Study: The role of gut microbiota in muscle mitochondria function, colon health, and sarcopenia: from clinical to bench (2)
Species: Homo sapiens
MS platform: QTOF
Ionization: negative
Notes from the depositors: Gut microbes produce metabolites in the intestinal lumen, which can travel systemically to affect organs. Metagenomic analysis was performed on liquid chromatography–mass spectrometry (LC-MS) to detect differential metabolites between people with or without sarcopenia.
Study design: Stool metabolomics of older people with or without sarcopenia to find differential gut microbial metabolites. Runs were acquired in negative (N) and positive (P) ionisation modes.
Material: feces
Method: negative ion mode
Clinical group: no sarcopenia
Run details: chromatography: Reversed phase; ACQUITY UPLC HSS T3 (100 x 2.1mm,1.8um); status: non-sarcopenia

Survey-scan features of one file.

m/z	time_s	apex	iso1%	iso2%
583.293	318	3.2e2	-	-
146.966	319	1.4e3	-	-
409.176	319	6.7e2	-	-
450.269	319	9.8e2	-	-
297.983	319	5.6e2	-	-
393.194	319	3.9e2	-	-
215.129	319	3.6e2	-	-
363.941	319	3.4e2	-	-
254.949	319	3.3e2	-	-
201.834	320	9.1e2	-	-
154.014	320	7.6e2	-	-
423.250	320	5.1e2	-	-
103.920	320	3.8e2	-	-
327.217	320	3.0e2	-	-
127.871	320	3.8e2	-	-
149.061	321	7.6e2	-	-
179.108	321	4.6e2	-	-
201.149	321	2.7e2	-	-
445.189	322	4.2e2	-	-
255.121	322	3.6e2	-	-
256.822	323	4.4e2	-	-
258.819	323	4.5e2	-	-
607.312	323	3.1e2	-	-
299.979	324	3.7e2	-	-
323.092	324	3.6e2	-	-
249.978	324	3.1e2	-	-
103.977	324	2.9e2	-	-
316.134	324	3.1e2	-	-
337.038	325	9.8e2	-	-
343.212	325	6.4e2	-	-
245.895	325	3.5e2	-	-
299.128	325	4.6e2	-	-
216.881	325	3.1e2	-	-
222.831	325	3.1e2	-	-
407.279	326	6.8e2	-	-
211.000	326	3.8e2	-	-
837.388	326	6.7e2	-	-
451.105	326	3.4e2	-	-
418.192	327	8.3e2	59	-
192.958	328	9.3e2	-	-
569.313	328	3.5e2	-	-
157.087	328	5.6e2	-	-
534.005	329	5.6e2	-	-
418.150	329	5.3e2	-	-
379.211	329	4.9e2	-	-
536.002	329	4.8e2	-	-
181.123	329	6.1e2	-	-
481.145	329	5.9e2	-	-
411.139	329	5.9e2	-	-
465.285	329	5.2e2	-	-
405.264	330	1.4e3	-	-
441.241	330	4.7e2	-	-
373.092	330	1.2e3	-	-
491.912	330	4.8e2	-	-
435.896	331	1.1e3	-	-
528.262	331	1.0e3	-	-
317.114	331	8.1e2	-	-
335.124	331	7.0e2	-	-
316.046	331	5.8e2	-	-
353.063	331	4.6e2	-	-
396.993	331	4.2e2	-	-
434.966	331	3.8e2	-	-
493.908	331	4.1e2	-	-
387.201	331	3.3e2	-	-
414.231	332	3.5e2	-	-
454.223	333	3.5e2	-	-
363.194	333	2.9e2	-	-
521.320	333	4.8e2	-	-
345.211	333	3.2e2	-	-
363.940	333	2.9e2	-	-
195.933	334	7.7e2	-	-
233.085	334	7.0e2	-	-
428.228	334	3.4e2	-	-
391.187	334	2.7e2	-	-
254.949	334	2.6e2	-	-
514.892	334	4.4e2	-	-
261.170	334	3.4e2	-	-
497.347	334	3.2e2	-	-
393.183	334	3.2e2	-	-
125.874	334	2.7e2	-	-
415.142	335	5.3e2	-	-
535.336	335	6.9e2	-	-
429.194	335	4.7e2	-	-
390.212	335	4.7e2	-	-
218.005	336	2.7e2	-	-
353.232	336	4.0e2	-	-
206.975	336	3.7e2	-	-
179.841	336	3.0e2	-	-
245.895	337	3.2e2	-	-
158.847	337	2.9e2	-	-
255.160	337	2.8e2	-	-
349.121	338	1.0e3	-	-
225.112	338	9.7e2	-	-
369.174	338	7.4e2	-	-
201.149	338	3.6e2	-	-
981.017	338	3.0e2	-	-
172.994	338	8.6e2	-	-
177.845	338	3.1e2	-	-
544.257	339	1.0e3	-	-
127.113	339	9.5e2	-	-
456.169	339	8.7e2	-	-
271.626	339	7.7e2	-	-
430.225	339	7.1e2	-	-
413.199	339	7.1e2	-	-
173.013	339	4.5e2	-	-
439.245	339	4.2e2	-	-
445.188	340	3.3e2	-	-
466.264	340	8.9e2	37	-
414.230	340	3.3e2	-	-
198.809	340	2.6e2	-	-
423.272	341	3.8e2	-	-
332.040	342	4.4e2	-	-
268.037	342	3.9e2	-	-
314.030	342	1.6e3	-	-
433.880	342	5.9e2	-	-
222.839	342	2.8e2	-	-
182.930	343	3.7e2	-	-
981.016	343	3.4e2	-	-
527.250	343	5.2e2	-	-
257.175	343	3.8e2	-	-
136.891	344	3.4e2	-	-
364.940	344	5.4e2	-	-
218.079	344	4.6e2	-	-
203.094	344	4.6e2	-	-
220.094	344	4.3e2	-	-
426.212	345	8.4e2	-	-
492.256	345	8.0e2	-	-
532.144	345	7.2e2	-	-
568.121	345	6.3e2	-	-
505.247	345	6.2e2	-	-
489.282	345	5.7e2	-	-
612.385	345	5.5e2	-	-
241.793	345	2.6e2	-	-
465.237	345	9.6e2	-	-
521.321	345	6.9e2	-	-
527.231	345	6.6e2	-	-
570.118	345	6.4e2	-	-
445.189	345	4.7e2	-	-
503.266	345	4.1e2	-	-
174.089	345	3.3e2	-	-
158.847	346	3.3e2	-	-
119.037	346	3.2e2	-	-
283.119	346	6.3e2	-	-
414.230	346	4.9e2	-	-
523.325	346	2.9e2	-	-
129.092	347	1.2e3	-	-
331.248	347	1.0e3	-	-
448.253	347	6.5e2	-	-
394.243	347	4.3e2	-	-
299.185	347	4.2e2	-	-
441.241	347	3.9e2	-	-
222.832	347	2.9e2	-	-
218.877	347	2.8e2	-	-
103.977	347	3.5e2	-	-
389.967	348	4.7e2	-	-
356.174	348	4.1e2	-	-
325.096	348	3.5e2	-	-
258.819	348	3.5e2	-	-
209.118	348	3.2e2	-	-
351.993	348	1.4e3	-	-
328.071	348	1.3e3	-	-
353.990	348	8.2e2	-	-
312.097	348	7.4e2	-	-
387.970	348	6.1e2	-	-
522.305	349	3.6e2	-	-
416.246	350	1.5e3	32	-
411.105	350	1.3e3	-	-
284.032	350	6.8e2	-	-
490.264	351	4.9e2	-	-
421.977	351	4.0e2	-	-
187.095	351	3.8e2	-	-
178.834	351	3.3e2	-	-
443.255	352	1.4e3	30	30
470.275	352	5.3e2	-	-
459.897	352	4.0e2	-	-
427.200	352	3.6e2	-	-
409.189	352	2.9e2	-	-
405.263	352	1.6e3	25	-
514.283	352	7.3e2	-	-
414.210	352	4.8e2	-	-
477.192	352	3.7e2	-	-
837.388	353	7.3e2	-	-
229.144	353	5.6e2	-	-
387.190	353	5.0e2	-	-
211.133	353	4.8e2	-	-
182.930	353	3.5e2	-	-
449.181	353	2.9e2	-	-
454.097	353	1.3e3	26	64
401.086	353	4.2e2	-	-
411.236	353	3.7e2	-	-
465.214	353	3.6e2	-	-
176.837	353	3.6e2	-	-
393.193	353	2.9e2	-	-
492.070	354	5.8e2	-	-
490.073	354	5.6e2	-	-
610.357	354	4.9e2	-	-
569.314	354	4.5e2	-	-
624.336	354	4.1e2	-	-
211.000	354	3.1e2	-	-
285.040	355	4.5e2	-	-
508.327	355	4.3e2	-	-
363.941	355	3.0e2	-	-
257.175	355	6.4e2	-	-
367.117	355	5.3e2	-	-
103.977	355	3.5e2	-	-
198.907	356	4.3e2	-	-
668.293	356	4.5e2	-	-
641.271	356	3.5e2	-	-
311.999	356	2.9e2	-	-
173.118	357	2.7e2	-	-
499.917	357	2.4e2	-	-
301.201	358	1.2e3	-	-
206.975	358	3.3e2	-	-
178.834	358	2.8e2	-	-
173.013	359	4.1e2	-	-
421.916	360	8.4e2	-	-
381.946	360	5.7e2	-	-
384.238	360	4.8e2	-	-
981.014	360	2.7e2	-	-
837.387	360	2.4e2	-	-
295.055	360	6.1e2	-	-
302.066	360	4.9e2	-	-
371.074	361	1.3e3	-	-
527.295	361	1.2e3	-	-
107.051	361	8.1e2	-	-
562.267	361	6.3e2	-	-
383.943	361	4.1e2	-	-
549.278	361	4.0e2	-	-
256.822	361	3.7e2	-	-
355.049	361	3.0e2	-	-
363.941	361	3.0e2	-	-
119.947	361	2.8e2	-	-
275.186	361	2.7e2	-	-
109.030	361	5.1e2	-	-
485.221	362	4.6e2	-	-
258.819	362	3.2e2	-	-
211.133	363	1.5e3	-	-
167.144	363	6.3e2	-	-
251.126	363	9.8e2	-	-
330.086	363	8.5e2	-	-
354.009	363	8.1e2	-	-
314.111	363	7.0e2	-	-
239.093	363	4.5e2	-	-
356.006	363	4.1e2	-	-
272.128	364	1.2e3	-	-
268.953	364	5.1e2	-	-
448.305	364	7.0e2	-	-
983.990	364	3.8e2	-	-
357.097	365	8.5e2	-	-
103.977	365	4.3e2	-	-
255.159	365	4.3e2	-	-
405.263	365	5.3e2	-	-
311.998	365	3.2e2	-	-
241.793	365	2.9e2	-	-
277.164	366	4.7e2	-	-
495.332	366	3.7e2	-	-
981.015	366	3.4e2	-	-
253.827	366	2.5e2	-	-
324.218	366	7.6e2	-	-
465.260	366	6.6e2	-	-
489.304	366	3.9e2	-	-
211.000	367	3.2e2	-	-
443.256	367	1.3e3	31	-
470.275	367	8.3e2	-	-
325.201	367	3.9e2	-	-
258.819	367	3.8e2	-	-
119.947	368	3.1e2	-	-
442.278	368	2.9e2	-	-
445.254	369	3.8e2	-	-
178.834	369	3.0e2	-	-
410.194	370	5.1e2	-	-
843.376	370	4.2e2	-	-
298.144	370	4.4e2	-	-
521.311	371	3.7e2	-	-
239.128	373	5.3e2	-	-
129.092	373	5.2e2	-	-
467.209	373	3.9e2	-	-
206.975	373	4.2e2	-	-
506.259	373	3.9e2	-	-
316.134	374	8.3e2	43	-
243.160	374	3.6e2	-	-
387.108	374	4.8e2	-	-
359.076	374	4.5e2	-	-
241.793	374	3.0e2	-	-
249.014	375	4.0e2	-	-
268.953	375	3.6e2	-	-
127.113	375	3.0e2	-	-
59.015	376	1.5e3	-	-
315.127	376	7.5e2	-	-
569.313	376	4.0e2	-	-
257.175	377	7.9e2	-	-
551.302	377	4.8e2	-	-
119.037	377	3.5e2	-	-
240.924	378	2.4e2	-	-
183.103	378	4.9e2	-	-
393.276	378	3.3e2	-	-
427.178	379	5.9e2	-	-
519.333	379	5.8e2	-	-
371.116	379	3.9e2	-	-
341.196	379	3.7e2	-	-
363.941	379	3.0e2	-	-
468.259	379	5.8e2	-	-
217.850	379	3.4e2	-	-
209.903	379	3.1e2	-	-
392.228	380	9.0e2	-	-
178.834	380	3.3e2	-	-
505.326	380	5.3e2	-	-
390.213	380	4.3e2	-	-
981.016	380	3.4e2	-	-
768.860	380	2.5e2	-	-
325.201	381	4.2e2	-	-
220.846	381	4.1e2	-	-
231.159	381	3.1e2	-	-
269.082	382	7.0e2	-	-
555.329	382	3.3e2	-	-
977.483	382	3.0e2	-	-
941.507	382	9.6e2	45	-
141.128	383	9.7e2	-	-
173.013	383	3.5e2	-	-
256.822	383	2.9e2	-	-
110.984	383	3.2e2	-	-
191.858	383	2.8e2	-	-
327.217	384	1.1e3	-	-
589.301	384	3.8e2	-	-
204.001	384	3.3e2	-	-
567.298	384	2.9e2	-	-
241.144	385	6.7e2	-	-
127.113	385	2.7e2	-	-
530.264	385	2.5e2	-	-
317.149	385	4.6e2	-	-
258.819	386	2.9e2	-	-
587.285	386	7.6e2	39	-
397.204	386	4.1e2	-	-
542.259	387	3.7e2	-	-
119.947	387	2.9e2	-	-
556.217	387	2.8e2	-	-
493.223	387	4.7e2	-	-
821.393	388	1.0e3	47	-
508.274	388	9.4e2	31	-
182.930	388	4.6e2	-	-
222.830	388	2.7e2	-	-
391.211	388	2.7e2	-	-
981.014	388	2.5e2	-	-
487.341	389	4.3e2	-	-
363.941	389	3.2e2	-	-
481.257	389	3.3e2	-	-
505.326	390	1.2e3	35	-
392.228	390	1.1e3	-	-
256.821	390	3.1e2	-	-
509.218	391	3.2e2	-	-
218.006	391	3.4e2	-	-
345.170	392	4.8e2	-	-
550.244	393	4.3e2	-	-
408.164	393	4.1e2	-	-
183.139	393	3.5e2	-	-
393.230	393	3.1e2	-	-
565.282	393	8.3e2	-	-
227.129	394	1.2e3	-	-
501.319	394	6.7e2	-	-
356.174	394	3.7e2	-	-
258.819	394	3.3e2	-	-
158.939	394	2.9e2	-	-
418.261	394	4.2e2	-	-
506.259	395	3.1e2	-	-
166.865	395	2.5e2	-	-
490.264	395	1.5e3	41	-
509.347	395	3.8e2	-	-
463.245	396	5.0e2	-	-
256.822	396	3.0e2	-	-
335.185	396	2.9e2	-	-
795.451	396	8.0e2	37	-
365.207	396	4.2e2	-	-
395.242	396	3.2e2	-	-
241.145	397	2.8e2	-	-
435.222	397	3.5e2	-	-
197.766	398	4.9e2	-	-
981.016	398	2.8e2	-	-
110.984	399	3.3e2	-	-
532.233	399	2.8e2	-	-
178.834	400	4.0e2	-	-
363.941	400	3.6e2	-	-
405.261	400	3.5e2	-	-
119.947	400	2.7e2	-	-
520.326	401	1.4e3	31	-
473.302	401	5.5e2	-	-
153.868	401	3.0e2	-	-
255.160	401	1.6e3	-	-
497.347	401	1.0e3	-	-
484.199	402	5.1e2	-	-
407.278	402	4.9e2	-	-
410.218	402	4.3e2	-	-
327.217	402	1.2e3	-	-
449.327	402	7.5e2	-	-
393.276	402	3.8e2	-	-
194.956	402	3.3e2	-	-
243.160	403	5.6e2	-	-
218.006	403	2.9e2	-	-
467.210	403	7.1e2	-	-
529.866	404	3.0e2	-	-
243.791	404	2.8e2	-	-
